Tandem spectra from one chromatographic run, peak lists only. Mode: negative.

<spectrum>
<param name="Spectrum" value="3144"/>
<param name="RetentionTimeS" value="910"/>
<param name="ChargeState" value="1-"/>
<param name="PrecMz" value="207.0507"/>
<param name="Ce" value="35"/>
<masses>73.979 160.966 163.153 173.100</masses>
<heights>0.10 1.00 0.05 0.31</heights>
</spectrum>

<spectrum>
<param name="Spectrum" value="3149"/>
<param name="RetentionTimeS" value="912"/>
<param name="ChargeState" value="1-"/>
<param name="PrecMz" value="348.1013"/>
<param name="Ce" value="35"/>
<masses>207.075 304.033</masses>
<heights>1.00 0.82</heights>
</spectrum>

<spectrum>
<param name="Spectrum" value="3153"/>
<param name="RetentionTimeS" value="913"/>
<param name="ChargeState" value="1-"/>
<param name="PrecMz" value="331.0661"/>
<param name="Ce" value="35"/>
<masses>125.095 168.993</masses>
<heights>0.04 1.00</heights>
</spectrum>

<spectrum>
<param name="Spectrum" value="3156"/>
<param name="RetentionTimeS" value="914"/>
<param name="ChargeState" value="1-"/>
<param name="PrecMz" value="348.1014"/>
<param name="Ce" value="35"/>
<masses>207.031 304.042</masses>
<heights>1.00 0.80</heights>
</spectrum>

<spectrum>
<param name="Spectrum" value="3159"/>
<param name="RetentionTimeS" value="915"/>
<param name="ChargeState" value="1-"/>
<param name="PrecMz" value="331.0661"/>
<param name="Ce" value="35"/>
<masses>125.143 169.002</masses>
<heights>0.04 1.00</heights>
</spectrum>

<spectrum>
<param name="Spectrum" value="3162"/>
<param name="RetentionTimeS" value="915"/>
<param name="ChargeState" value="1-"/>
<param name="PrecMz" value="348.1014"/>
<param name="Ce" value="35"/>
<masses>207.058 304.042</masses>
<heights>1.00 0.85</heights>
</spectrum>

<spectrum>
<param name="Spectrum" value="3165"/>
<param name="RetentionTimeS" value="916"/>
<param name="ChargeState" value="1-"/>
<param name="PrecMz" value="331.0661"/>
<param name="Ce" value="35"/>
<masses>125.170 169.015</masses>
<heights>0.04 1.00</heights>
</spectrum>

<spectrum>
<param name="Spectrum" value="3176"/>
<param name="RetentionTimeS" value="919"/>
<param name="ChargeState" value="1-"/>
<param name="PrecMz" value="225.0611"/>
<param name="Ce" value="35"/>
<masses>179.002</masses>
<heights>1.00</heights>
</spectrum>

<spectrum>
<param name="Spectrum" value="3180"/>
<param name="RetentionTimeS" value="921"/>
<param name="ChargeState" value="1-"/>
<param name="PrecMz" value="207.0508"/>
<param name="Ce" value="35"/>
<masses>74.006 161.091 163.062 173.105 189.101</masses>
<heights>0.10 1.00 0.06 0.30 0.04</heights>
</spectrum>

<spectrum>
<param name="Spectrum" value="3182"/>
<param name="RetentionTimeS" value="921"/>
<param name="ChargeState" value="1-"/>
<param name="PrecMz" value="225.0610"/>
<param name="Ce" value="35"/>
<masses>178.969</masses>
<heights>1.00</heights>
</spectrum>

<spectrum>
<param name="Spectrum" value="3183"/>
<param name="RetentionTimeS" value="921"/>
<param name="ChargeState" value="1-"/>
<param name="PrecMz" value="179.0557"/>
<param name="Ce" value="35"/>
<masses>71.056 87.100 88.990 113.015 118.937 131.041 135.077 143.033 149.180 160.985</masses>
<heights>0.09 0.09 0.75 0.15 0.42 0.15 0.09 0.89 0.14 1.00</heights>
</spectrum>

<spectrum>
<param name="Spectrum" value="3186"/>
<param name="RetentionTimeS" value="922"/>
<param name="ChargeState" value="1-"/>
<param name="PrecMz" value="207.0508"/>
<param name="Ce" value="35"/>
<masses>74.078 161.083 163.052 173.034</masses>
<heights>0.10 1.00 0.06 0.35</heights>
</spectrum>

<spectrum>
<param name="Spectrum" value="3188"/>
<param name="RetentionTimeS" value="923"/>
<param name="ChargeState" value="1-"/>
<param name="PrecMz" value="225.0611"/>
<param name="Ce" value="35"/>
<masses>178.981</masses>
<heights>1.00</heights>
</spectrum>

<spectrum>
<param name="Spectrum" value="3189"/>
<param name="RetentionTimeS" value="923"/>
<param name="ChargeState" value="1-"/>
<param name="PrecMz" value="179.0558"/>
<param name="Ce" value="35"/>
<masses>87.067 88.968 101.077 113.065 119.017 130.974 135.100 143.109 149.017 160.967</masses>
<heights>0.09 0.67 0.10 0.14 0.37 0.16 0.13 0.69 0.13 1.00</heights>
</spectrum>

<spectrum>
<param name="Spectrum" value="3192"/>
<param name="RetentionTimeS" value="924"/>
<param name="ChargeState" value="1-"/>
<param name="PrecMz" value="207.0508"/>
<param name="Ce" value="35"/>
<masses>74.002 160.960 173.128</masses>
<heights>0.11 1.00 0.24</heights>
</spectrum>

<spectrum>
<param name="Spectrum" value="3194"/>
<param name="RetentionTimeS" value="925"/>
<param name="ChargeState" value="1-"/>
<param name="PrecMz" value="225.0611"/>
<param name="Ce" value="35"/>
<masses>178.990</masses>
<heights>1.00</heights>
</spectrum>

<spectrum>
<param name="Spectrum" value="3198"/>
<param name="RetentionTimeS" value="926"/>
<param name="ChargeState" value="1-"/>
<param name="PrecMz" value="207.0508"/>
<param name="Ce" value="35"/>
<masses>73.995 161.059 163.033 173.055</masses>
<heights>0.11 1.00 0.04 0.27</heights>
</spectrum>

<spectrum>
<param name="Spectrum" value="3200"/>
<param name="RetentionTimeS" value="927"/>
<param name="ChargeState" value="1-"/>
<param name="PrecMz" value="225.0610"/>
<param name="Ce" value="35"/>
<masses>178.931</masses>
<heights>1.00</heights>
</spectrum>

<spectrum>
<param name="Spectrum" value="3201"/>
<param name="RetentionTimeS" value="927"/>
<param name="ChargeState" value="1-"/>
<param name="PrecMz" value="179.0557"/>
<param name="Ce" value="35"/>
<masses>71.100 86.987 88.993 101.128 113.011 119.006 130.904 143.115 149.068 161.004</masses>
<heights>0.10 0.14 0.84 0.11 0.25 0.52 0.22 0.87 0.17 1.00</heights>
</spectrum>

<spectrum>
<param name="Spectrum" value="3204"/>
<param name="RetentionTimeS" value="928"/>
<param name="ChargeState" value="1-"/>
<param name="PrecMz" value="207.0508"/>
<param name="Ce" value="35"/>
<masses>74.064 161.102 162.913 173.075</masses>
<heights>0.10 1.00 0.04 0.25</heights>
</spectrum>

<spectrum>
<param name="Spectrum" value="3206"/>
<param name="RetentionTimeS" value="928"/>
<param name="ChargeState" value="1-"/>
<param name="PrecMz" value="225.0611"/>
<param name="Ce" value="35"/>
<masses>179.001</masses>
<heights>1.00</heights>
</spectrum>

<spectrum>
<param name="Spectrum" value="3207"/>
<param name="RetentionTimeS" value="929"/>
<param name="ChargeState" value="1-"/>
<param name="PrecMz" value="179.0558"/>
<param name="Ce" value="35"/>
<masses>71.105 87.030 89.058 101.018 113.076 119.007 131.002 143.018 148.981 160.932</masses>
<heights>0.09 0.12 0.77 0.13 0.16 0.40 0.19 0.83 0.12 1.00</heights>
</spectrum>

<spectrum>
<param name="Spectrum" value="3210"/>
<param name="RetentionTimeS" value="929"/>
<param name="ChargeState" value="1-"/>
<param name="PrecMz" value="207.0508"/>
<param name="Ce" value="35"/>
<masses>74.043 160.979 163.079 173.093</masses>
<heights>0.10 1.00 0.05 0.32</heights>
</spectrum>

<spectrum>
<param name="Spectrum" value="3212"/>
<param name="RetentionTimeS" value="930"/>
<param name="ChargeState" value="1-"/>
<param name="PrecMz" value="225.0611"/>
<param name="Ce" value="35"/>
<masses>178.957</masses>
<heights>1.00</heights>
</spectrum>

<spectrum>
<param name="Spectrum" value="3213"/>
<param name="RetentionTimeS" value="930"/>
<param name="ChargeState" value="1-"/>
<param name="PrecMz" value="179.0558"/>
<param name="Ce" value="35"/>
<masses>87.062 89.045 101.048 113.070 119.000 131.051 134.955 142.996 149.005 161.101</masses>
<heights>0.16 0.66 0.11 0.24 0.43 0.21 0.09 0.75 0.10 1.00</heights>
</spectrum>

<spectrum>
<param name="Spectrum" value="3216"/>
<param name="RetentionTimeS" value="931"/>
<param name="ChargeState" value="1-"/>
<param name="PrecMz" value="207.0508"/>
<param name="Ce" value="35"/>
<masses>74.040 161.096 163.020 173.094</masses>
<heights>0.12 1.00 0.06 0.28</heights>
</spectrum>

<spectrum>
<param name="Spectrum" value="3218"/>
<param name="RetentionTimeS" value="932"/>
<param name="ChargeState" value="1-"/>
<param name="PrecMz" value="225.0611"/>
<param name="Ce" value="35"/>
<masses>178.978</masses>
<heights>1.00</heights>
</spectrum>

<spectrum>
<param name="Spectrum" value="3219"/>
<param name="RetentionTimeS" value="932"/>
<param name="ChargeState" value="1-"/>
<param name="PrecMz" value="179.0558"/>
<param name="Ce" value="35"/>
<masses>71.105 87.118 88.968 101.079 113.109 119.004 130.939 142.987 149.012 160.959</masses>
<heights>0.07 0.14 0.78 0.10 0.17 0.41 0.20 0.93 0.12 1.00</heights>
</spectrum>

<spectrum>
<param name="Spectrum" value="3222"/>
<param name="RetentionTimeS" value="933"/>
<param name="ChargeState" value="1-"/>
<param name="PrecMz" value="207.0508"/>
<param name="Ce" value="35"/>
<masses>74.010 160.997 163.001 173.045</masses>
<heights>0.09 1.00 0.04 0.22</heights>
</spectrum>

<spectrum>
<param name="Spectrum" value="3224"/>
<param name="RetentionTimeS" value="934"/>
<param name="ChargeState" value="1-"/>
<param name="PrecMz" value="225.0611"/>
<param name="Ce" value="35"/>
<masses>178.936</masses>
<heights>1.00</heights>
</spectrum>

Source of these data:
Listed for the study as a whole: Jatropha curcas, blank sample
MS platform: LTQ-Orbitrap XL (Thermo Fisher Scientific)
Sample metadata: tissue: fruit; isolate: KDRI2022_SE15_JC0003; organism: Jatropha curcas; dev stage: stage 3
Title: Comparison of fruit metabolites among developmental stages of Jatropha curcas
